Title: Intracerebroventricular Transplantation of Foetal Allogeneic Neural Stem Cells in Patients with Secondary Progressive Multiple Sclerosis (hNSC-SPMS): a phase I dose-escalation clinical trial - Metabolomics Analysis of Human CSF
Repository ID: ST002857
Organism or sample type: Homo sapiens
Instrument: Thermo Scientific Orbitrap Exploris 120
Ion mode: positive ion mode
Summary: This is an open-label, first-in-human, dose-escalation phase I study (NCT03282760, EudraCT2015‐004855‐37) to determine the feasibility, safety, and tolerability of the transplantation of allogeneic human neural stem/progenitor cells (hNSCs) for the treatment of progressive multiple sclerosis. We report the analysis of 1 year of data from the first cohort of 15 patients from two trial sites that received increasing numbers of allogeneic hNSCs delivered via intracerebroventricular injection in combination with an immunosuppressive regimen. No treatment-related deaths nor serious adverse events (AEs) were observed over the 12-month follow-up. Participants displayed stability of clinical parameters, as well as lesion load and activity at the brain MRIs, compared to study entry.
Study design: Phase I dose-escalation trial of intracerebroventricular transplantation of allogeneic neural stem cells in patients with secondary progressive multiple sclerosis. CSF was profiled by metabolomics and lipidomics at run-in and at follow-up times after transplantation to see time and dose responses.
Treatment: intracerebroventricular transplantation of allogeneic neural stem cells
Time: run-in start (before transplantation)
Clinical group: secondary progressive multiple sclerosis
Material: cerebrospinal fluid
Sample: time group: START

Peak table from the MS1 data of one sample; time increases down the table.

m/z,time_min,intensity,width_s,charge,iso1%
424.956,0.60,1.1e5,2,-,-
318.571,0.60,1.0e5,2,-,-
402.937,0.60,1.0e5,1,-,-
284.580,0.60,9.9e4,2,-,-
249.926,0.60,9.3e4,2,-,-
299.964,0.60,8.5e4,2,-,-
90.047,0.60,8.2e4,1,-,-
99.044,0.60,7.8e4,2,-,-
95.543,0.60,6.3e4,2,-,-
183.988,0.60,4.6e4,3,-,-
146.030,0.60,8.3e5,2,1,13
272.942,0.60,6.0e5,2,-,-
244.947,0.60,5.9e5,2,1,13
139.527,0.60,5.8e5,2,-,-
103.053,0.60,4.8e5,2,-,-
97.552,0.60,4.7e5,2,-,-
82.039,0.60,3.9e5,2,-,-
103.055,0.60,3.6e5,2,-,-
118.035,0.60,2.8e5,2,-,-
218.157,0.60,2.7e5,2,2,35
280.563,0.60,2.2e5,2,-,-
80.034,0.60,2.1e5,2,-,-
97.055,0.60,2.1e5,2,-,-
103.561,0.60,2.1e5,2,-,-
84.035,0.60,1.9e5,2,-,-
102.128,0.60,1.9e5,1,-,-
129.018,0.60,1.8e5,2,-,-
220.981,0.60,1.6e5,2,-,-
144.957,0.60,1.5e5,2,-,-
86.993,0.60,1.5e5,2,-,-
262.006,0.60,1.4e5,2,-,-
165.051,0.60,1.3e5,2,-,-
227.945,0.60,1.2e5,2,-,-
174.025,0.60,1.1e5,2,-,-
149.597,0.60,1.0e5,2,-,-
274.939,0.60,1.0e5,2,-,-
140.056,0.60,9.3e4,2,-,-
130.522,0.60,9.2e4,2,-,-
286.019,0.60,9.2e4,2,-,-
745.154,0.60,7.8e4,2,-,-
216.000,0.60,7.0e4,1,-,-
120.013,0.60,6.3e4,2,-,-
84.081,0.61,1.9e5,2,-,-
107.040,0.61,1.8e5,2,-,-
140.526,0.61,1.7e5,2,-,-
152.032,0.61,1.5e5,2,-,-
142.035,0.61,1.5e5,2,-,-
172.039,0.61,1.5e5,2,-,-
109.561,0.61,1.5e5,2,-,-
101.096,0.61,1.4e5,2,-,-
92.541,0.61,1.4e5,3,-,-
206.649,0.61,1.3e5,2,-,-
78.037,0.61,1.3e5,2,-,-
286.026,0.61,1.2e5,2,-,-
184.045,0.61,1.1e5,2,-,-
161.030,0.61,1.1e5,2,-,-
124.040,0.61,1.0e5,2,-,-
108.073,0.61,8.5e4,1,-,-
125.530,0.61,6.7e4,2,-,-
270.946,0.61,5.2e4,2,-,-
130.086,0.61,4.1e5,2,-,-
133.097,0.61,2.2e5,2,-,-
250.960,0.61,2.0e5,3,-,-
325.089,0.61,1.1e5,1,-,-
116.071,0.61,9.3e4,1,-,-
114.558,0.61,6.9e4,2,-,-
159.113,0.61,5.5e4,1,-,-
74.096,0.62,8.7e5,3,-,-
286.958,0.62,2.4e5,3,-,-
309.975,0.62,2.4e5,2,1,30
215.088,0.62,1.6e5,1,-,-
355.980,0.62,1.1e5,2,-,-
188.176,0.62,1.0e5,2,-,-
287.959,0.62,8.1e4,2,-,-
304.969,0.62,7.5e4,2,-,-
268.960,0.62,9.1e5,2,1,21
156.077,0.62,7.2e5,3,-,-
291.976,0.62,5.4e5,1,-,-
404.923,0.62,3.9e5,1,-,-
472.911,0.62,3.8e5,1,-,-
293.974,0.62,1.2e5,1,-,-
203.223,0.62,7.6e4,2,-,-
454.912,0.62,8.8e5,1,1,32
522.900,0.62,8.1e5,1,1,35
590.887,0.62,6.5e5,2,1,38
205.958,0.62,4.8e5,2,-,-
250.950,0.62,3.7e5,1,-,-
177.996,0.62,2.9e5,2,-,-
426.917,0.62,2.2e5,1,-,-
660.872,0.62,1.9e5,1,-,-
304.895,0.62,1.7e5,1,-,-
237.070,0.62,1.2e5,2,-,-
373.044,0.62,1.0e5,1,-,-
509.020,0.62,8.8e4,1,-,-
782.850,0.63,4.4e5,2,2,73
714.863,0.63,4.0e5,2,2,67
817.345,0.63,2.4e5,2,-,-
749.358,0.63,2.4e5,2,-,-
646.875,0.63,2.1e5,1,-,-
681.370,0.63,1.7e5,1,-,-
858.826,0.63,1.5e5,1,-,-
156.042,0.63,1.3e5,3,-,-
470.890,0.63,1.2e5,1,-,-
874.834,0.63,1.0e5,1,-,-
220.935,0.63,6.0e5,2,-,-
658.374,0.63,5.0e5,1,1,18
918.825,0.63,3.8e5,1,1,43
850.838,0.63,3.8e5,2,2,60
492.884,0.63,3.6e5,2,-,-
411.094,0.63,3.3e5,4,-,-
624.380,0.63,2.3e5,1,-,-
756.845,0.63,2.1e5,2,-,-
953.320,0.63,2.0e5,1,2,147
209.078,0.63,1.6e5,3,-,-
334.915,0.63,1.4e5,1,-,-
892.820,0.63,1.4e5,1,-,-
402.903,0.63,1.4e5,1,-,-
666.989,0.63,1.2e5,1,-,-
722.851,0.63,1.2e5,1,-,-
177.061,0.63,1.0e5,1,-,-
382.301,0.63,9.7e4,1,-,-
952.819,0.64,8.4e5,2,1,35
191.077,0.64,7.9e5,3,-,-
929.823,0.64,7.8e5,1,1,45
288.922,0.64,7.8e5,2,-,-
726.362,0.64,6.9e5,1,2,104
623.879,0.64,6.9e5,2,-,-
963.816,0.64,5.9e5,1,1,44
828.343,0.64,5.9e5,1,1,24
733.848,0.64,5.4e5,2,-,-
767.841,0.64,5.4e5,2,1,34
293.209,0.64,4.4e5,4,-,-
424.897,0.64,4.3e5,2,-,-
896.330,0.64,4.2e5,1,-,-
560.872,0.64,3.8e5,2,-,-
327.052,0.64,3.8e5,2,-,-
169.095,0.64,3.7e5,3,-,-
589.885,0.64,2.7e5,1,2,40
298.187,0.64,2.2e5,2,-,-
259.064,0.64,2.0e5,2,-,-
395.039,0.64,1.9e5,1,-,-
795.351,0.64,1.8e5,1,-,-
919.327,0.64,1.5e5,1,2,111
319.224,0.64,1.4e5,3,-,-
742.839,0.64,8.7e4,1,-,-
741.917,0.64,7.5e4,1,-,-
440.869,0.64,7.3e4,1,-,-
907.328,0.64,8.3e5,1,2,118
880.819,0.64,7.6e5,1,-,-
642.863,0.64,7.4e5,1,-,-
718.838,0.64,6.5e5,1,-,-
786.825,0.64,6.5e5,1,-,-
270.978,0.64,6.3e5,2,-,-
760.355,0.64,6.2e5,1,2,78
862.336,0.64,6.2e5,1,2,87
699.854,0.64,4.5e5,2,-,-
356.910,0.64,3.9e5,2,-,-
628.859,0.64,3.8e5,2,-,-
665.861,0.64,3.5e5,1,2,42
185.042,0.64,3.5e5,4,-,-
903.817,0.64,3.5e5,1,-,-
930.324,0.64,3.4e5,1,2,104
764.833,0.64,2.8e5,2,-,-
964.317,0.64,2.8e5,1,2,93
178.059,0.64,2.7e5,4,-,-
531.014,0.64,2.4e5,2,-,-
631.868,0.64,2.3e5,1,-,-
937.810,0.64,2.2e5,1,1,52
832.820,0.64,2.2e5,2,-,-
881.321,0.64,1.9e5,1,-,-
802.336,0.64,1.8e5,1,-,-
83.022,0.64,1.8e5,3,-,-
734.977,0.64,1.8e5,1,-,-
383.204,0.64,1.8e5,3,-,-
467.102,0.64,1.7e5,3,-,-
824.832,0.64,1.7e5,1,-,-
786.908,0.64,1.5e5,1,-,-
840.342,0.64,1.5e5,1,-,-
166.047,0.64,1.5e5,3,-,-
161.128,0.64,1.3e5,3,-,-
870.324,0.64,1.3e5,1,-,-
847.827,0.64,1.3e5,1,-,-
193.131,0.64,1.1e5,2,-,-
380.898,0.64,9.6e4,1,-,-
633.150,0.65,9.0e5,4,1,45
582.863,0.65,8.7e5,1,-,-
310.913,0.65,7.8e5,1,-,-
135.003,0.65,7.7e5,3,-,-
601.384,0.65,7.3e5,1,-,-
174.938,0.65,5.4e5,2,-,-
854.813,0.65,4.7e5,1,-,-
608.869,0.65,4.2e5,1,-,-
365.193,0.65,4.0e5,4,-,-
106.951,0.65,3.4e5,1,-,-
707.169,0.65,3.1e5,4,1,56
244.924,0.65,2.7e5,1,-,-
321.240,0.65,2.7e5,3,-,-
146.165,0.65,2.3e5,3,-,-
337.075,0.65,2.0e5,4,-,-
291.193,0.65,1.3e5,3,-,-
